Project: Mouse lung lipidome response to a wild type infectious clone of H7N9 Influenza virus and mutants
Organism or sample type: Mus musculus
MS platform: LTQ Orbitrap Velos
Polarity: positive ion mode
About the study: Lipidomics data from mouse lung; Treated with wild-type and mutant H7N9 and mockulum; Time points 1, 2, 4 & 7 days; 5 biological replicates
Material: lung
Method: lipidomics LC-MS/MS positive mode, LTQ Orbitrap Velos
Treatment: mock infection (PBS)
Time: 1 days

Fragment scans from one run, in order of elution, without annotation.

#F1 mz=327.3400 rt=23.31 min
174.9793:6 250.9378:100 251.8935:9 253.1695:5 267.2776:5 285.2424:4 309.1823:19 310.2177:5

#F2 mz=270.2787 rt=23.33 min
158.0428:34 178.1771:6 195.0772:4 210.0635:11 211.1578:7 214.1467:6 224.9665:18 226.0476:6 229.1795:4 234.2683:8 235.1579:7 252.1294:100 253.1797:47 261.3207:12

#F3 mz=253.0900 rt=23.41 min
137.0874:5 153.0456:4 169.0511:8 175.0863:5 176.9926:4 193.0173:12 194.9986:47 197.1679:11 207.2022:12 210.9639:75 217.1845:27 225.2762:7 235.1380:100

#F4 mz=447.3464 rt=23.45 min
85.0899:18 141.0561:66 149.0966:4 289.0740:100 307.2065:33 313.3135:6 343.1341:4 384.1623:6 387.1863:16 391.1123:4 402.3839:7 429.2243:36 430.1414:5 431.0559:73 447.3522:14

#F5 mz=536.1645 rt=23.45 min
147.0658:6 149.0449:68 167.0555:13 221.0841:14 223.0635:9 225.0431:9 239.0948:6 281.0512:81 299.0619:100 326.9657:11 341.0177:8 344.9763:35 359.0285:12 415.0366:20

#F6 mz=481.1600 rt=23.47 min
99.0264:21 112.9997:9 117.0370:4 128.9770:5 159.0204:5 181.0080:7 211.0185:100 215.0828:15 229.0292:95 274.9902:51 425.0936:7 481.1564:12

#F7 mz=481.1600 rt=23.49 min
211.0120:28 228.9855:66 274.9819:100 309.1738:6 369.1542:9 387.1827:5 421.3607:5 425.0941:92 435.3781:9 436.3192:8 462.6598:5 463.3910:16

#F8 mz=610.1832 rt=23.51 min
149.0448:17 184.0730:7 221.0840:26 239.0944:12 266.9985:5 281.0511:14 285.0094:30 299.0616:18 344.9755:5 355.0694:100 400.9835:10 415.0369:10 418.9947:6

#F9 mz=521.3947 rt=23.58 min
183.9724:12 195.1115:9 281.0695:13 283.1853:27 320.2035:6 339.0688:18 381.3825:8 403.4238:7 445.1979:6 447.3407:16 458.3955:13 461.3927:19 462.1591:8 463.3250:18 465.2534:6 475.4148:6 476.5081:54 478.4367:6 485.3457:15 503.3385:100 504.3600:85 505.1943:58

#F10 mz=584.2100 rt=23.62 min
357.1044:5 371.1355:35 372.1576:29 373.1451:100 521.1765:17

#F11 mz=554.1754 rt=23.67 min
195.0617:5 298.1872:4 327.2226:8 355.1992:8 371.1660:57 414.3475:5 456.4880:6 463.4466:5 473.4945:8 491.4783:31 495.7431:12 496.5392:4 498.2724:5 508.7334:27 509.4739:42 519.2540:24 535.3637:15 536.6323:34 537.4110:100

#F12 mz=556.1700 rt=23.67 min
309.2695:10 354.3291:8 371.1569:35 372.1804:24 373.1690:55 381.1784:11 408.2787:9 415.2715:10 433.3627:11 475.3927:37 482.3927:19 483.3011:10 493.4408:54 497.7692:18 510.4144:19 511.5730:46 520.3212:13 521.2192:19 537.3497:24 538.4812:100 539.3914:95 547.5050:28

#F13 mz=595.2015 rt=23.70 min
195.0000:13 239.0646:13 355.1531:22 373.1274:16 401.2012:12 447.1946:15 454.3748:34 463.4780:12 465.5096:21 519.5638:21 521.4588:18 531.3992:16 532.6227:26 535.3477:51 537.4586:44 549.4731:18 550.5103:33 551.3478:17 576.6028:27 577.4224:100 578.3290:35 579.1335:32

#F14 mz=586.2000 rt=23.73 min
225.0108:5 359.1401:4 371.0486:10 372.0903:16 373.0713:95 374.0669:54 375.0510:100 523.1470:30

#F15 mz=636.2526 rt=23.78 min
184.1551:12 309.3609:17 353.2574:6 371.1017:38 451.3385:6 493.5176:4 495.3324:5 519.1602:5 524.4241:14 560.7457:6 562.6289:4 573.4733:9 575.4899:5 577.5114:7 578.4978:4 580.3978:5 589.9269:6 591.4307:100 600.6918:4 617.6625:15 618.4706:33 619.4138:5

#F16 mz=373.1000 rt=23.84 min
149.0444:4 267.9987:4 268.9956:19 283.0464:4 283.2638:12 285.0096:27 286.0104:16 287.0064:100 301.0589:6 357.0674:79

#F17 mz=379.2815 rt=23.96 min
183.0677:5 185.0773:7 229.0606:22 250.1301:5 261.2143:7 263.1757:7 265.2278:5 291.1103:7 305.3115:9 316.1798:6 319.1775:18 321.2538:22 323.2928:10 333.3421:8 334.2485:16 335.1507:5 337.0808:5 343.2946:10 351.2470:7 360.4270:9 361.2766:100 362.2558:34

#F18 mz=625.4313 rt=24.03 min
219.1697:100 295.1960:10 313.2670:11 341.2748:16 407.2451:17 439.3521:13 440.3705:49 441.4049:11 484.5657:12 524.2157:13 544.4727:19 562.5200:20 565.4170:40 567.2732:23 579.6451:22 580.4326:48 589.4832:14 590.6889:12 606.7575:17 607.4023:82 608.3958:38 616.2521:11

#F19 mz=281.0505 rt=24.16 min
149.1251:4 168.2201:4 203.2055:6 205.1409:5 221.1109:32 225.2669:7 235.2875:10 239.2460:11 245.2430:24 263.2950:100 264.2334:11

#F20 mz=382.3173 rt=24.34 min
103.0567:100 175.0715:63 301.2238:8 337.2169:23 364.2949:37 365.3586:10

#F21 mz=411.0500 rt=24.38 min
217.0177:100

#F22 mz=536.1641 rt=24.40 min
147.0657:6 149.0448:58 167.0554:12 221.0843:13 223.0634:10 225.0426:4 239.0949:6 281.0512:80 299.0618:100 326.9655:7 341.0175:13 344.9762:23 359.0287:15 415.0366:42

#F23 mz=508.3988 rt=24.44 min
289.1157:4 307.1390:36 445.3153:100 463.3139:37 490.3310:10

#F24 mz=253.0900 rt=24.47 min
111.0912:5 123.1120:4 125.0806:4 137.0625:4 141.0747:5 151.1635:4 169.1347:6 175.0087:6 193.0280:13 194.9096:28 197.1281:5 207.2602:8 211.0143:57 217.1454:17 235.1189:100 236.0859:5

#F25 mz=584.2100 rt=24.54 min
311.3333:4 371.1020:37 372.1085:28 373.0907:100 520.6436:6 521.2759:25 539.3371:5 566.4177:7 567.5303:5

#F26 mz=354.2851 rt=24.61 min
103.0455:100 175.0292:77 266.9886:9 295.2213:4 309.2597:8 313.1079:4 336.2959:14 337.1835:44

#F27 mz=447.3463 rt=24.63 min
85.0803:23 99.1280:15 141.0387:65 148.9586:8 289.1463:100 307.1515:35 343.0624:5 384.2630:5 387.2640:6 402.7315:5 429.3431:40 431.0209:72

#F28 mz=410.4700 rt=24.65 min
216.9631:31 328.3161:2 347.3085:1 350.3110:1 365.2927:10 369.2524:2 392.3322:7 393.1909:5 410.4702:100

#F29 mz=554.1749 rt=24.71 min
227.1750:6 283.1988:8 327.1785:6 369.2966:9 370.8872:6 413.3434:5 421.4001:8 472.2598:8 473.4305:15 478.3668:5 491.3543:54 492.2260:6 494.3847:9 495.3413:10 496.2580:10 508.4976:22 509.3996:100 510.4159:27 519.4285:5 535.5218:17 536.4607:48 537.4729:48

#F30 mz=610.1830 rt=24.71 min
149.0447:16 221.0840:30 239.0943:13 266.9984:5 281.0512:14 285.0095:30 299.0614:19 344.9762:5 355.0695:100 400.9838:13 415.0362:11 418.9947:7

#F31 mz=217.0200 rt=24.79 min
109.0414:6 115.1060:18 129.0713:10 147.0948:10 155.0911:59 157.1019:90 158.1465:6 159.0099:7 161.1334:9 172.1730:11 173.1233:70 174.1077:5 175.0513:10 175.9713:100 183.0776:9 185.0769:5 189.1119:7 199.1251:54

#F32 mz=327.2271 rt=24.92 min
88.0533:8 175.0239:8 250.9306:100 253.2574:5 267.1831:9 285.2312:5 309.2873:17

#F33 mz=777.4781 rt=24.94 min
321.2291:11 377.2601:20 393.3995:5 473.2406:10 508.1733:5 584.3307:13 592.6572:44 620.4409:9 640.4108:11 647.3531:6 653.4983:8 658.4600:8 691.7632:5 696.4386:100 698.5713:5 714.5082:24 717.7460:10 719.3918:8 732.4265:11 733.8118:6 741.3843:5 759.6887:26

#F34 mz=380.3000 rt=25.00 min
212.0901:5 268.1534:100 269.2114:9 317.2454:4 321.2244:26 322.2103:5 324.2247:55 325.2780:10 335.3304:18 339.1988:74 362.3191:24 363.2647:12

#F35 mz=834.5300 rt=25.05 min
207.8842:9 355.0972:6 357.0189:6 627.6235:10 649.5433:96 650.5315:4 736.5765:6 746.4651:5 747.4885:100 748.5363:19 816.4062:13

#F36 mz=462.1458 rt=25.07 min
100.1311:4 381.2595:5 399.3456:13 404.3248:6 417.3497:6 443.4140:8 444.3908:18 445.1600:100

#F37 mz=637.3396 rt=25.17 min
165.0312:20 241.0623:9 297.1253:16 353.1877:100 393.0868:5 525.1567:7 525.2236:24 581.2026:9 581.2853:74 637.3422:60

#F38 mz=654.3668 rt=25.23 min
469.4259:11 567.3788:4 568.9081:4 573.5314:13 591.5419:22 594.7261:4 596.5528:6 599.3555:5 609.4618:19 636.4251:20 637.3546:100 638.0549:6

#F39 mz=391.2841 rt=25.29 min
113.1069:36 148.9554:100 166.9914:25 261.2258:20 279.1022:99 279.7136:7 335.1519:4 346.2726:8 373.3302:13

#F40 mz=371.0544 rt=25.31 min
129.0091:8 147.0295:9 195.0421:18 241.1472:6 259.1802:30 294.9989:9 311.1709:7 329.0026:91 353.1254:23 355.1030:100

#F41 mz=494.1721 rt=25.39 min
184.0872:11 289.1424:5 293.3205:6 307.2009:4 351.4354:4 364.3421:4 413.2336:7 420.3031:8 421.3737:5 431.3875:35 434.3469:7 436.3368:8 445.2035:7 448.3636:11 449.2872:100 475.5063:18 476.4492:44 477.4219:12

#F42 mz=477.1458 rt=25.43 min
123.0802:4 269.1712:5 285.3018:6 341.4149:8 345.3777:5 396.2277:9 401.1727:5 403.3919:14 405.0352:6 414.3470:11 417.4040:8 419.2756:12 431.3436:11 432.3425:14 433.4826:5 435.1163:13 435.9427:8 441.3640:10 449.3651:5 459.1676:100 460.2683:33

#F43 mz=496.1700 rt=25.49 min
184.0518:12 355.3373:6 425.4336:6 433.3978:11 436.3276:4 451.3599:22 477.5019:6 478.4072:100 479.4321:13

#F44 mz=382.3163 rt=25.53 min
103.0397:100 175.0367:42 322.2952:7 336.4006:5 337.3439:24 341.1927:10 364.2336:22 365.2871:6

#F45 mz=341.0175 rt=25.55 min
172.9946:21 179.1422:11 183.0578:13 186.9722:29 209.1854:12 211.1629:13 227.0777:12 239.3007:12 267.1390:36 281.1838:100 282.8411:22 285.1506:36 296.1967:50 299.2035:62 305.2666:15 313.2862:12 322.2803:28 323.3017:88 324.2048:11 325.0416:89 325.9807:82 339.1588:14

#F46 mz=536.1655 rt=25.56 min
147.0654:4 149.0448:57 167.0551:12 221.0841:12 223.0632:11 239.0947:6 281.0510:84 299.0616:100 326.9655:6 341.0178:12 344.9760:26 359.0281:15 415.0365:45

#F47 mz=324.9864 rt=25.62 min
123.0962:7 165.1754:4 179.0895:4 193.0902:8 195.1391:4 207.1020:7 209.1344:4 227.1610:5 253.2235:5 265.1329:13 267.1704:15 268.1759:7 279.2378:9 280.1043:15 289.2611:22 306.3239:19 307.2196:100 308.3086:11

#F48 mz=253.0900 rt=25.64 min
121.1591:5 137.1310:8 165.1649:8 169.0872:5 175.0505:12 179.1785:4 193.1261:21 195.0555:54 197.1432:14 211.1133:84 217.2450:31 235.1359:100 235.7878:11

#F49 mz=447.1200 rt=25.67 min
149.0446:34 151.0412:9 167.0563:5 259.0114:6 284.2902:4 326.9819:8 335.0402:5 341.0171:12 342.0190:12 343.0157:64 359.0279:19 360.0279:16 361.0256:100 391.1079:6 431.0851:10

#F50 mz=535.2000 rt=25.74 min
179.1801:6 195.1425:7 341.1804:23 387.1083:7 391.3609:8 405.4023:7 411.4385:6 433.4393:6 437.3113:6 447.3592:9 473.3567:7 475.2922:14 477.3802:12 489.6564:10 490.4887:19 499.4707:8 500.2336:8 516.4797:17 517.5012:100 518.5789:13 526.0900:9 527.1058:13

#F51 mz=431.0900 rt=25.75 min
98.9842:75 149.0447:28 151.0415:10 167.0553:6 208.9527:29 210.9500:16 311.2942:42 312.2978:9 320.9192:5 326.9827:4 341.0177:14 342.0183:14 343.0154:71 359.0281:17 360.0291:22 361.0259:100 431.0866:25

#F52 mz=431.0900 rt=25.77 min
237.0462:4 244.0483:6 311.2686:25 312.2391:8 318.8777:14 320.8356:29 340.9583:16 341.9808:18 342.9714:100

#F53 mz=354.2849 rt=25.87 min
103.0273:100 174.9975:71 266.9358:10 309.1757:7 336.2141:10 337.2318:36

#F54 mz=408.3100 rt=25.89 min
278.2222:4 345.3237:10 363.2622:100 390.2538:22 391.2815:6

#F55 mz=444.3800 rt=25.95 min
100.1118:11 311.2938:100

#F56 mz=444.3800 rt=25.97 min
100.1334:11 123.1063:8 157.1355:5 281.2364:7 311.3512:100 315.2871:5 321.1475:6 323.3109:7 339.2682:13 345.2664:5 361.9979:5 363.1901:7 370.1337:7 371.3201:7 381.2872:52 384.2914:8 387.2685:6 399.2764:65 400.2471:7 426.4237:36 427.3291:26 429.1649:45

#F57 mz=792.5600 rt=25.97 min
95.0852:10 184.0730:100 265.2533:7 465.2345:23 509.2020:24 605.5405:11 607.5563:65 649.0239:6 743.9902:6

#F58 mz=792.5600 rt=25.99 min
605.6370:13 606.7293:21 607.5767:100 651.5549:11 774.6205:9

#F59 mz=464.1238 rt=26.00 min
99.0447:51 100.1123:100 103.1093:26 123.0807:43 138.0378:32 278.2897:29 292.2999:79 310.3122:75 398.8772:28

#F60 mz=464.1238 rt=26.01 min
99.0602:4 113.0263:5 123.0565:5 334.1537:10 383.2657:6 389.9682:4 401.3240:13 403.3767:6 404.4348:8 419.2302:70 445.3141:17 446.3325:61 447.1447:100

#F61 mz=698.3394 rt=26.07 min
329.0970:10 409.0640:5 541.1566:38 597.2191:100 653.2820:72

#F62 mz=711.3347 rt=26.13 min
403.2860:16 411.3623:17 431.0038:22 479.5571:40 506.3388:20 561.4618:17 580.2505:19 582.5182:21 583.5436:20 612.3842:36 613.6558:63 626.2595:25 629.2975:23 630.5013:23 651.5013:49 652.5564:19 653.4277:100 667.1381:37 668.3652:34 675.3059:39 679.3202:19 693.4252:67

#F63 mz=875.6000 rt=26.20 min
629.5516:4 688.6725:4 689.6571:6 690.6924:65 705.5406:4 715.4843:4 717.1154:6 761.6096:19 788.6372:19 791.0688:5 815.7042:5 817.5612:100 839.6686:5 843.7603:7 857.7013:34 858.6376:5
